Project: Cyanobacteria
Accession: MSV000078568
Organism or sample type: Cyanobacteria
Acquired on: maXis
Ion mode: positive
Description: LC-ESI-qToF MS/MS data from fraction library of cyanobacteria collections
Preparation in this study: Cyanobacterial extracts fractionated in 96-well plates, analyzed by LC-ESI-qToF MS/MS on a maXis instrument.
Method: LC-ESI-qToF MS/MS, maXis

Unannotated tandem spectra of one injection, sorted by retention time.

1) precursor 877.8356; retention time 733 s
                  m/e    Relative intensity
             158.9659                    11
             164.9820                     7
             167.9785                     8
             203.0718                     8
             213.0840                     8
             215.0844                     9
             215.1223                     9
             215.1457                     8
             217.1038                   100
             226.9520                    46
             265.9623                    15
             296.9898                     7
             310.3148                     7
             337.0693                     7
             362.9221                    13
             430.9104                    14
             469.9163                     8
             477.3898                     8
             561.4036                     9
             605.3676                     8
             605.9018                    11
             673.8911                    10

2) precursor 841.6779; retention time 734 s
                  m/e    Relative intensity
             135.0851                    12
             158.9634                    17
             197.9795                    11
             226.9521                   100
             235.0376                    11
             291.1919                    15
             294.9400                    13
             348.2715                    14
             362.9269                    17
             430.9129                    17
             498.9012                    13
             549.3271                    12
             566.8867                    45
             586.4439                    12
             634.8724                    19
             702.8693                    19
             770.8510                    14
             771.4838                    18
             839.1789                    22
             839.6087                    13
             840.1752                    24
             841.6880                    15

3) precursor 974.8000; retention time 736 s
                  m/e    Relative intensity
             158.9649                    16
             226.9514                   100
             227.9545                    16
             244.9276                    13
             265.9681                    23
             294.9387                    16
             315.1084                    25
             362.9283                    46
             430.9140                    28
             431.9186                    17
             441.2999                    25
             442.2951                    14
             447.9142                    12
             537.9462                    12
             566.8946                    34
             702.8624                    68
             703.8751                    21
             704.8701                    15
             833.9070                    11
             838.8358                    49
             906.8246                    19
             940.8364                    12

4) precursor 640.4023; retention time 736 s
                  m/e    Relative intensity
             214.1635                    21
             226.9506                    25
             273.1678                    15
             283.2618                    35
             284.2655                    15
             284.3178                    14
             298.0292                    15
             334.1496                    14
             365.0750                    15
             430.9155                    19
             431.9200                    16
             439.1506                    15
             447.4384                    15
             485.2844                    14
             553.3000                    22
             558.5224                    15
             559.3552                    15
             569.3179                    28
             570.2973                    15
             637.3837                    24
             638.6127                    21
             640.4116                   100

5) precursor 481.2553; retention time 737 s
                  m/e    Relative intensity
             145.0201                    16
             158.9595                    17
             171.0099                    19
             210.1112                    18
             217.1090                    16
             226.9534                    17
             229.2437                    20
             240.9169                    23
             311.2131                    25
             317.8874                    21
             343.2283                    20
             344.9264                    19
             345.9028                    16
             356.2312                    26
             371.1617                    19
             417.1505                    24
             421.2332                    16
             437.0634                    21
             441.2962                   100
             442.2951                    21
             454.3132                    18
             479.3009                    28

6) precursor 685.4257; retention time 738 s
                  m/e    Relative intensity
             135.1013                     7
             141.0642                     7
             158.9608                    11
             164.9154                     8
             185.0781                     7
             198.9776                     8
             209.0363                     7
             226.9507                    12
             243.9480                     7
             256.9626                     7
             272.1519                     7
             303.1312                     7
             392.2079                     9
             430.9216                     9
             433.0531                     7
             441.3043                     8
             441.3335                     7
             597.3152                     7
             669.4426                     8
             682.6865                     8
             683.4355                   100
             683.6274                     7

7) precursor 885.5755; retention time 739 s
                  m/e    Relative intensity
             158.9769                     5
             226.9503                    11
             292.9653                     4
             342.0601                     4
             362.9281                     4
             430.9064                     5
             455.3120                     5
             532.2598                     4
             533.2527                    31
             534.2509                    12
             535.2628                     8
             561.7335                     4
             589.2736                     7
             606.2792                    39
             606.3862                     5
             607.2894                   100
             608.2924                    50
             609.2980                     8
             692.6304                     4
             719.8732                     4
             816.5181                     5
             885.5869                    84

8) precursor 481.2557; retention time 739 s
                  m/e    Relative intensity
             107.9676                     5
             129.9877                     5
             184.8995                     6
             217.0999                     6
             226.9518                     5
             244.2299                     6
             245.0610                     5
             287.1463                     5
             314.0382                     8
             372.1695                     5
             407.2142                     5
             413.2692                     5
             419.2458                     6
             441.2967                    25
             442.3044                    12
             444.2985                     5
             478.4903                     7
             479.1740                     7
             479.2662                     7
             479.3060                     6
             479.5356                     6
             481.2601                   100

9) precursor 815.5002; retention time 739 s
                  m/e    Relative intensity
             150.1285                    43
             163.9967                     9
             189.0903                     9
             226.9500                    31
             243.9408                     8
             294.9446                     9
             385.2552                     9
             391.2626                     8
             409.9544                     9
             410.0431                     9
             456.8528                    10
             481.3153                     9
             523.2581                     8
             542.9265                    15
             610.9179                    10
             635.8650                     9
             644.8996                     9
             679.7906                     8
             757.0319                    10
             777.5439                     8
             811.5579                     9
             815.5084                   100

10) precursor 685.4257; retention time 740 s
                  m/e    Relative intensity
             129.9879                     7
             150.1282                     7
             226.9488                    17
             242.2965                     9
             243.9480                     9
             294.9449                    10
             311.2938                    10
             327.1907                     7
             344.9818                     7
             355.0752                     7
             416.3217                     7
             427.1516                     9
             458.8760                     7
             498.9027                     9
             546.9282                     6
             551.9662                     6
             557.3003                     7
             591.5323                     7
             599.3116                     6
             617.3594                     6
             650.4385                     7
             683.4346                   100

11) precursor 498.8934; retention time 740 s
                  m/e    Relative intensity
              90.9752                     7
             135.0090                     5
             156.9860                     5
             158.9666                     9
             184.8853                     5
             198.9554                     5
             225.9591                     6
             226.9523                   100
             227.9572                    11
             261.1332                     5
             265.9663                     5
             294.9340                    11
             362.9265                    14
             363.9441                     5
             455.3131                    12
             458.9570                     5
             463.2756                     5
             495.5794                     5
             496.3219                     7
             496.5464                     8
             496.8320                     9
             497.2926                     9

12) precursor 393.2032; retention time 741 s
                  m/e    Relative intensity
             120.9872                    29
             149.0231                    42
             158.9609                   100
             174.9410                    39
             222.1153                    37
             226.9563                    32
             238.1447                    32
             255.9365                    38
             260.9272                    27
             309.0889                    26
             323.2531                    27
             325.0553                    29
             349.2081                    28
             362.1940                    35
             378.1674                    26
             390.1841                    29
             390.2653                    18
             391.1926                    98

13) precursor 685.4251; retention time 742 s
                  m/e    Relative intensity
             141.9876                     7
             158.9643                    15
             226.9493                     9
             254.0266                     8
             256.9659                     7
             265.9631                     9
             295.9503                     7
             296.3202                     7
             297.2768                     7
             311.2896                     7
             379.9195                     8
             401.9673                     7
             430.9088                     7
             551.3721                     8
             655.3729                     7
             681.4937                     7
             682.4656                     9
             682.6232                     7
             682.7308                     9
             683.4329                   100
             683.5526                    10
             683.6277                    11

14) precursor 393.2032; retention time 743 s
                  m/e    Relative intensity
             149.0226                    46
             158.9637                    31
             172.1135                    32
             190.9778                    38
             216.9182                    30
             223.0754                    35
             226.9521                   100
             256.9563                    34
             289.2173                    30
             298.0562                    34
             306.1326                    39
             325.0481                    30
             349.2639                    36
             362.1864                    37
             375.2164                    37
             390.2613                    54
             391.1967                    72
             391.2394                    26

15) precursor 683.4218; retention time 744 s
                  m/e    Relative intensity
             135.0089                    51
             135.1038                    49
             158.9619                    52
             218.9308                    72
             226.9539                   100
             268.9769                    55
             275.2007                    56
             371.3564                    91
             373.1610                    55
             379.9305                    56
             413.9091                    58
             419.2263                    50
             431.0720                    62
             549.1084                    50
             613.3425                    58
             614.3369                    52
             628.4402                    59
             664.9196                    50
             665.3815                    65
             681.3851                    55
             681.4382                    62
             681.6553                    52

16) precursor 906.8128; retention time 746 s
                  m/e    Relative intensity
             158.9642                    25
             226.9519                   100
             294.9380                    11
             362.9260                    24
             430.9117                    12
             447.9012                    11
             460.2134                    11
             507.2497                    11
             520.2498                    10
             539.2420                    20
             540.2462                    24
             566.8900                    12
             606.2709                    17
             634.8768                    26
             661.2994                    12
             663.3196                    11
             703.8547                    12
             770.8471                    22
             872.5430                    10
             889.6917                    10
             903.5579                    61
             904.5609                    25

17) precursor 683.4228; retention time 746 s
                  m/e    Relative intensity
             158.9605                     6
             226.9511                     7
             227.0133                     7
             231.1095                     9
             265.1848                     6
             314.8503                     7
             345.1038                     6
             357.2047                     7
             378.9227                     6
             379.9103                     9
             430.9069                     6
             447.9128                     8
             477.2292                     6
             520.5807                     6
             548.0225                     8
             557.3044                     6
             592.3409                     7
             602.7513                     6
             679.4230                     6
             680.9801                    10
             681.4740                     6
             683.4323                   100

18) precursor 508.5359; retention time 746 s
                  m/e    Relative intensity
             158.9595                    32
             192.0741                    33
             193.0572                    37
             209.1545                    29
             256.2675                    47
             284.2916                    43
             298.3107                    28
             321.1707                    30
             343.1877                    32
             349.1750                    27
             371.1591                    30
             421.2331                    32
             437.2292                    57
             438.1790                    28
             438.2374                    32
             439.2545                    30
             441.3000                   100
             460.2369                    41
             464.5247                    35
             469.3457                    27
             505.2656                    31
             505.5109                    43

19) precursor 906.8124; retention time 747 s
                  m/e    Relative intensity
             158.9632                    23
             226.9511                   100
             227.9590                    15
             299.0745                    11
             362.9249                    16
             430.9087                    16
             461.2325                    11
             498.9065                    15
             519.2361                    11
             521.2521                     9
             539.2492                    37
             540.2390                    12
             556.2435                     9
             566.8809                    27
             606.2820                    14
             634.8723                    30
             635.8829                    12
             661.3062                    10
             702.8741                    22
             770.8528                    16
             903.5654                    24
             904.5699                    13

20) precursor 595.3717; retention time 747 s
                  m/e    Relative intensity
             158.9622                    51
             184.9012                    36
             226.9516                    85
             227.9620                    40
             254.2726                    30
             256.1502                    31
             259.1049                    31
             294.9349                    50
             311.3081                    31
             325.0677                    40
             331.1916                    33
             362.9318                    63
             456.8536                    31
             458.9409                    32
             464.5379                    35
             525.2814                    63
             525.3323                    31
             553.4495                   100
             556.4525                    31
             593.2784                    31
             593.3305                    32
             593.3897                    71

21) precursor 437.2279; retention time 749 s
                  m/e    Relative intensity
             165.0129                     5
             175.0150                     6
             184.2213                     5
             188.9867                     6
             231.0765                     4
             250.9944                     7
             320.8537                     4
             320.8822                     6
             321.8669                     5
             350.1615                     5
             350.1913                     5
             371.1602                     3
             372.1511                     6
             374.2643                     5
             381.2005                     4
             434.2904                    13
             435.2218                    15
             435.2916                    11
             435.3389                     5
             437.2337                   100

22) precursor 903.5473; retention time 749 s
                  m/e    Relative intensity
             158.9615                    22
             226.9522                   100
             294.9410                    10
             314.1306                    10
             362.9247                    29
             385.8344                    10
             427.8598                    11
             430.9164                    21
             460.2227                    14
             498.9021                    13
             520.2460                    13
             539.2449                    31
             540.2522                    10
             566.8879                    11
             575.2594                    11
             583.2227                    10
             606.2849                    10
             634.8747                    19
             642.9719                    10
             702.8623                    11
             770.8465                    20
             903.5569                    42

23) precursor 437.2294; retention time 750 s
                  m/e    Relative intensity
             107.9677                     9
             165.0140                     6
             172.1178                     5
             184.8862                     8
             210.1083                     8
             261.1364                    10
             265.9599                     5
             300.9702                    10
             315.0233                     7
             317.2064                     8
             370.7891                     6
             371.1620                    16
             371.1916                     5
             395.2252                     6
             395.3083                     5
             434.0646                     6
             434.2863                    24
             435.1350                     6
             435.2056                     5
             435.2406                    16
             435.2885                    12
             437.2346                   100
